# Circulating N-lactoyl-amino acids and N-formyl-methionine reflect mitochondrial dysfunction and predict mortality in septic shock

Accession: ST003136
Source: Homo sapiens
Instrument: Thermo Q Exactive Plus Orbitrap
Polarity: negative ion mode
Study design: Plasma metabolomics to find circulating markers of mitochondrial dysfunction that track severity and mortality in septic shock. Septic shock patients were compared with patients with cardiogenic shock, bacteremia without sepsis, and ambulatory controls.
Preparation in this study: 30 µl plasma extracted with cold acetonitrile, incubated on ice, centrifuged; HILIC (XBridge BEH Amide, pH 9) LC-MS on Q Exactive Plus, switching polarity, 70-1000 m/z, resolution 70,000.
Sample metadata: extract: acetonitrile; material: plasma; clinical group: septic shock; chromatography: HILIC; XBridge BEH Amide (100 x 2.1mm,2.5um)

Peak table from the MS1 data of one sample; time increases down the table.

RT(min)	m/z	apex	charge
2.15	353.379	2.5e5	-
2.15	351.145	2.2e5	-
2.15	261.008	2.1e5	-
2.15	114.986	2.0e5	-
2.15	336.160	1.9e5	-
2.15	183.055	1.8e5	-
2.15	380.000	1.3e5	-
2.15	108.274	1.0e5	-
2.17	100.004	1.0e6	-
2.17	457.154	7.0e5	-
2.17	110.028	2.3e5	-
2.17	108.028	1.8e5	-
2.17	129.092	9.7e4	-
2.17	448.209	9.6e4	-
2.19	152.043	7.2e5	-
2.19	363.120	6.1e5	1
2.19	108.018	6.0e5	-
2.19	125.049	6.0e5	-
2.19	230.977	2.4e5	-
2.19	140.919	2.0e5	-
2.19	142.917	1.7e5	-
2.19	501.281	1.5e5	-
2.19	568.238	1.1e5	-
2.19	177.005	9.9e4	-
2.21	454.172	1.5e6	1
2.21	147.066	1.5e6	-
2.21	121.030	1.1e6	-
2.21	356.169	6.6e5	-
2.21	451.079	4.2e5	-
2.21	354.141	2.5e5	-
2.21	194.057	2.1e5	-
2.21	455.069	2.1e5	-
2.21	707.394	2.0e5	-
2.21	467.156	1.6e5	-
2.21	392.138	1.0e5	-
2.23	212.075	8.6e5	-
2.23	85.005	7.3e5	-
2.23	131.071	7.0e5	-
2.23	211.167	4.8e5	-
2.23	449.082	4.7e5	-
2.23	582.378	3.2e5	1
2.23	229.038	3.2e5	-
2.23	353.388	2.0e5	-
2.23	123.092	1.9e5	-
2.23	132.067	1.5e5	-
2.25	580.362	5.7e5	1
2.25	111.020	5.3e5	-
2.25	122.037	4.8e5	-
2.25	573.215	4.4e5	-
2.25	179.997	3.8e5	-
2.25	343.086	3.2e5	-
2.25	194.049	3.1e5	-
2.25	530.170	3.1e5	1
2.25	118.981	2.9e5	-
2.25	556.352	2.0e5	-
2.25	505.219	1.8e5	-
2.25	572.216	1.8e5	-
2.25	157.014	1.6e5	-
2.25	105.038	1.4e5	-
2.25	106.044	1.2e5	-
2.25	287.060	1.2e5	-
2.25	349.572	1.2e5	-
2.25	356.807	1.2e5	-
2.25	563.347	1.1e5	-
2.25	293.106	8.7e4	-
2.25	335.151	8.7e4	-
2.25	437.047	8.6e4	-
2.27	107.050	1.5e6	-
2.27	176.002	1.0e6	-
2.27	482.068	5.2e5	-
2.27	88.292	3.8e5	-
2.27	115.015	3.3e5	-
2.27	729.311	3.1e5	1
2.27	78.706	2.9e5	-
2.27	579.349	2.1e5	-
2.27	113.061	2.0e5	-
2.27	449.255	2.0e5	-
2.27	99.009	1.9e5	-
2.27	135.045	1.9e5	-
2.27	113.036	1.6e5	-
2.27	411.177	1.4e5	-
2.27	561.331	1.4e5	-
2.27	197.057	1.4e5	-
2.27	194.997	1.4e5	-
2.27	333.109	1.3e5	-
2.27	510.253	1.2e5	-
2.27	849.496	1.1e5	-
2.27	351.039	9.3e4	-
2.29	254.623	1.4e6	2
2.29	209.103	2.5e5	-
2.29	458.157	1.8e5	-
2.29	140.986	1.4e5	-
2.29	156.012	9.4e4	-
2.31	91.056	1.7e5	-
2.33	78.595	8.4e5	-
2.33	218.046	6.6e5	1
2.33	578.346	5.6e5	-
2.33	500.279	4.8e5	-
2.33	435.163	3.0e5	1
2.33	215.082	2.6e5	-
